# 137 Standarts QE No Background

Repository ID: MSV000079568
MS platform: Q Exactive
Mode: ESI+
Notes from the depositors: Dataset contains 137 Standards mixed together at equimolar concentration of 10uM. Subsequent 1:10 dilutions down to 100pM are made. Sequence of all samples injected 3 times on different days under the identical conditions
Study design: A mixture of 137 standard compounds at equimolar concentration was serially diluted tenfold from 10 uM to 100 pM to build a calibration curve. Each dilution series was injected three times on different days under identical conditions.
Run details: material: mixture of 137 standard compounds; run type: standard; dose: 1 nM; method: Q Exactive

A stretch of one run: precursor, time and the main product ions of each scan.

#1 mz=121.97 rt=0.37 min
strong (>30%): 80.9457 116.9666
medium (5-30%): 98.9562

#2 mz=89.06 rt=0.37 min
strong (>30%): 87.0047
medium (5-30%): 77.9994
weak (<5%): 86.0069 89.0603

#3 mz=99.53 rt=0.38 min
strong (>30%): 81.0705 88.0049 97.0100
medium (5-30%): 76.9990 78.9998 79.0550 80.9458 81.9454 83.0861 86.0042 87.0047
weak (<5%): 79.0185 82.0741

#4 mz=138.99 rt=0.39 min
strong (>30%): 115.9704 138.9861
medium (5-30%): 79.9496 97.9600 121.0289
weak (<5%): 83.0498 93.0705 111.0444 114.9712 116.9723 121.1016

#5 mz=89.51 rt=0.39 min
strong (>30%): 87.0047
medium (5-30%): 75.4967 77.9994
weak (<5%): 84.5019 87.5058

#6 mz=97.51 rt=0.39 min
strong (>30%): 77.0023 86.0075 90.9482
medium (5-30%): 79.0550 79.9495 88.9530

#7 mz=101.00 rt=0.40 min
strong (>30%): 83.0498
medium (5-30%): 89.0027 98.0078
weak (<5%): 82.9428 83.0861 90.0014 97.8770

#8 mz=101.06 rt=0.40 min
strong (>30%): 83.0498 101.0602
medium (5-30%): 82.9426 83.0861 89.0025 90.0014
weak (<5%): 98.0078

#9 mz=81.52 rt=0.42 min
strong (>30%): 79.0186 79.0548

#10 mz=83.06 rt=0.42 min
strong (>30%): 83.0609
medium (5-30%): 80.0350

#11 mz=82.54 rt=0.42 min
strong (>30%): 80.0353
medium (5-30%): 82.5377

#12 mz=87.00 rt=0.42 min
strong (>30%): 77.9994
medium (5-30%): 85.0076

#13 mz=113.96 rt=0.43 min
strong (>30%): 90.9483
medium (5-30%): 96.0814 108.9585
weak (<5%): 79.0548 86.0607 91.0579

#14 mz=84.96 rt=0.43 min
strong (>30%): 84.9604
medium (5-30%): 85.0291 85.0654
weak (<5%): 85.0518

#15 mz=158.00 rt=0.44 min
strong (>30%): 106.9924 125.0028
medium (5-30%): 78.9976 97.0081
weak (<5%): 102.0922 111.9688 113.9641 139.9825 158.0032

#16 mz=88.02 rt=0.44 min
strong (>30%): 76.9989 86.0078 88.0223
medium (5-30%): 79.0184 80.8828

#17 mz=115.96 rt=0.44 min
strong (>30%): 75.0268 93.0373
medium (5-30%): 92.9488
weak (<5%): 79.9495 84.9600 88.0763 90.9482 98.0689

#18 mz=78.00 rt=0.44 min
strong (>30%): 75.4968 77.9993

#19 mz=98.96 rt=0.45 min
strong (>30%): 80.9458 81.0706 87.0047
medium (5-30%): 77.9996 79.0551 88.0049 90.9482 96.0098 97.0099 98.9562

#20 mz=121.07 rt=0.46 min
strong (>30%): 79.9495 93.0705 115.9704
medium (5-30%): 79.0550 91.0547 95.0496 97.9600
weak (<5%): 103.0543

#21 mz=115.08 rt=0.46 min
strong (>30%): 97.0654
medium (5-30%): 79.0550 87.0447 90.9483 91.9487 97.0293

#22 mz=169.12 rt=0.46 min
strong (>30%): 107.0860 151.1118
medium (5-30%): 81.0705 93.0704 95.0862 109.1018 117.9665 123.1172 133.1015 169.1223
weak (<5%): 109.0649 116.9664 128.0198 140.9835 145.9613

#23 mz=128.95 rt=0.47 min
strong (>30%): 128.9510
medium (5-30%): 83.0498 83.0862 88.9691 105.9555 111.0808
weak (<5%): 87.9452 87.9943 93.0705 101.0255 101.0601 111.0441 114.9717 118.9680 123.9658

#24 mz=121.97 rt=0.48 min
strong (>30%): 80.9457 116.9666
medium (5-30%): 98.9562

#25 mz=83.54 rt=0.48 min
strong (>30%): 81.0337
medium (5-30%): 82.0144

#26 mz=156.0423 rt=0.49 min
strong (>30%): 132.9786 156.0423
medium (5-30%): 110.0716 130.9817
weak (<5%): 101.9181 116.9671 118.9633 130.0635 136.9270 153.9984

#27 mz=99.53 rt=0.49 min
strong (>30%): 88.0049
medium (5-30%): 76.9991 78.9996 79.0550 80.9457 81.0706 83.0862 86.0042 95.0094 97.0101
weak (<5%): 75.9362 79.0183 79.0224 82.0741 93.9467

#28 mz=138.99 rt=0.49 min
strong (>30%): 115.9705 138.9861
medium (5-30%): 79.9496 93.0704 97.9598 114.9715 116.9724 121.0288 128.9866
weak (<5%): 79.0219 81.0707 83.0497 95.0498 95.0860 97.0654 98.9617 111.0443 121.1016

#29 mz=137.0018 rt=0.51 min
strong (>30%): 86.0042 107.0005 116.0057
medium (5-30%): 76.9990 81.0706 95.0093 95.0861 97.9948 109.0653 125.0109
weak (<5%): 79.0218 91.0550 93.0705 99.9900 107.9902 108.9955

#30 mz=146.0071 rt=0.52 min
strong (>30%): 107.0004 116.0057
medium (5-30%): 76.9989 78.0140 79.0219 86.0042 87.0447 115.9850 116.9518 118.9678 124.9906 125.0106
weak (<5%): 81.0178 97.9953 114.9866 119.9756 123.9917 134.9198

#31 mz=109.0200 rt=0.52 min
strong (>30%): 76.9990 86.0042
medium (5-30%): 78.0142 79.0218 81.0341 81.0706 88.0006 95.0094
weak (<5%): 78.9955 79.0550 81.0298 98.9622 101.0058

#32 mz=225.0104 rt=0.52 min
strong (>30%): 165.0069
medium (5-30%): 137.0119 146.9962 155.0224 183.0175
weak (<5%): 119.0015 225.0106

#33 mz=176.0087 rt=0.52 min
strong (>30%): 107.0004 116.0056
medium (5-30%): 97.9951 125.0109 137.0018 146.0072
weak (<5%): 76.9987 86.0041 134.9282 152.9386

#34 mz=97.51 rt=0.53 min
strong (>30%): 76.9990 86.0042
medium (5-30%): 79.0219 95.0094
weak (<5%): 77.9886

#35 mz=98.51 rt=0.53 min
strong (>30%): 76.9990 86.0042 87.0049
medium (5-30%): 77.9997 79.0219 81.0706 95.0094
weak (<5%): 77.9885 90.9482 96.0097

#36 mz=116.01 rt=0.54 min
strong (>30%): 76.9990 86.0042 95.0092
medium (5-30%): 75.0268 79.0221 92.9486 93.0373 107.0005
weak (<5%): 95.1004 97.9948

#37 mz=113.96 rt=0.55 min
strong (>30%): 90.9482 113.9640
medium (5-30%): 76.9989 79.0548 86.0042 91.0578 95.0094 96.0813 108.9586
weak (<5%): 79.0218 83.0096 86.0608 94.0612 96.0895

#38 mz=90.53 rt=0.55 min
strong (>30%): 86.0043 88.0050
medium (5-30%): 75.9361 76.9990 79.0183
weak (<5%): 77.9884 78.0153 78.9955 83.0105 84.9458 85.9443 87.0047

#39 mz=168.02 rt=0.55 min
strong (>30%): 108.0170 138.0183 144.9977
medium (5-30%): 99.0117 129.0131 130.9821 131.0072
weak (<5%): 78.0141 79.0219 90.0058 116.9668 122.0022 126.9872 134.9197 150.9512

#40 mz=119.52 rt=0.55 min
strong (>30%): 108.0169
medium (5-30%): 76.9990 79.0219 86.0042 87.0021 91.0548 99.0116 100.0016 101.0054 117.0034
weak (<5%): 77.9967 78.0146 90.9961 92.0002 95.0093 96.0076 108.9947 117.0217

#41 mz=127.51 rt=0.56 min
strong (>30%): 81.0706 86.0042 107.0005 109.1016 116.0057
medium (5-30%): 76.9991 78.0140 79.0221 83.0863 84.9603 85.0656 86.9565 86.9934 95.0094 100.0250 105.0036 113.9640 116.9722

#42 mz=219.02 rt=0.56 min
strong (>30%): 159.0138
medium (5-30%): 116.9665 130.9820 144.9977
weak (<5%): 80.9466 156.9986 176.9693 200.9997 203.1429 205.0013

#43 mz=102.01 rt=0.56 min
strong (>30%): 83.0103 88.0006 90.0239
medium (5-30%): 78.9953 79.0184 82.0080 84.0533 88.0235 89.9995 97.0080

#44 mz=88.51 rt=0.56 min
strong (>30%): 76.9990 86.0042
medium (5-30%): 79.0219
weak (<5%): 77.9887 87.0064

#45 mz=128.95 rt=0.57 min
strong (>30%): 108.0170
medium (5-30%): 99.0118 100.0014 128.9510
weak (<5%): 79.0219 83.0862 88.9691 90.0059 101.0056 111.0809 116.0058 117.0220

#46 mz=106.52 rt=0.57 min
strong (>30%): 76.9990 86.0042
medium (5-30%): 79.0220 79.0550 95.0094
weak (<5%): 90.9484 91.0550

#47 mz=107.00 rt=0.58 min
strong (>30%): 76.9990 86.0042
medium (5-30%): 79.0219 79.0550 91.0548 95.0095
weak (<5%): 92.0043 95.0498 105.0704 107.0006

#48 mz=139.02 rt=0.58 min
strong (>30%): 79.0220 108.9970 109.0155 118.0019 121.0289
medium (5-30%): 78.9952 83.0500 86.0043 88.0005 93.0706 95.0861 107.0003 108.0168 114.9714 116.0058 116.9726 117.0035 128.9867

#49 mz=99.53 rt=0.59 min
strong (>30%): 76.9990 86.0042
medium (5-30%): 77.9970 79.0221 81.0706 87.0020 88.0050 95.0095 97.0105
weak (<5%): 77.9886 78.9953 79.0547 83.0861 88.0005

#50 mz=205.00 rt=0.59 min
strong (>30%): 130.9821 144.9977 190.9853
medium (5-30%): 116.9666 149.0236 162.9539 174.9541 176.9697 192.9646 205.0011
weak (<5%): 80.9458 112.9718 132.9616 149.1327 160.9391 160.9745 161.9464 178.9488

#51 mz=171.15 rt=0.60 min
strong (>30%): 89.0716 171.1494
medium (5-30%): 83.0862 103.9399 126.9557 130.9823 144.9662 144.9976 146.9934 147.9934
weak (<5%): 88.9531 107.0860 116.9664 117.9664 132.9790 141.9710 147.9663 157.0184

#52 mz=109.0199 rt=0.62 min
strong (>30%): 76.9990 86.0042
medium (5-30%): 79.0220 79.0548 81.0342 81.0706 95.0094
weak (<5%): 78.9953 82.0540 88.0006 91.0549 94.0417

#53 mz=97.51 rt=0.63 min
strong (>30%): 76.9990 86.0042
medium (5-30%): 79.0220 95.0095
weak (<5%): 90.9483

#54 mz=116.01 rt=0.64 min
strong (>30%): 75.0268 76.9991 86.0043 93.0373 95.0096 107.0002
medium (5-30%): 88.0765 92.9487 107.9902
weak (<5%): 87.0067 113.1229

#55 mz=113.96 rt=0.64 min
strong (>30%): 90.9483
medium (5-30%): 79.0551 86.0608 91.0580
weak (<5%): 86.0041 95.0179 96.0536 96.0818 96.0893 108.9588

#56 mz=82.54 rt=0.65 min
strong (>30%): 80.0350

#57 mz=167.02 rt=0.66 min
strong (>30%): 144.0015
medium (5-30%): 84.9604 129.9859
weak (<5%): 88.9533 102.9708 107.0860 115.9702 125.9907 128.9868 143.0024 149.0239 157.0117

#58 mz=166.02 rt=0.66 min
strong (>30%): 143.0024
medium (5-30%): 128.9868 142.9671
weak (<5%): 110.9764 114.9712 116.9664 124.9918 139.9825

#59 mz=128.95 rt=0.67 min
strong (>30%): 108.0170 128.9510
medium (5-30%): 83.0862 88.9691 99.0120 111.0810
weak (<5%): 83.0497 86.0041 87.9453 90.9484 93.0705 100.0013 101.0603 105.9559 113.9638 114.9714 116.9665 118.9632

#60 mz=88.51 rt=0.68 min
strong (>30%): 76.9990 86.0042
medium (5-30%): 79.0220
weak (<5%): 77.9887
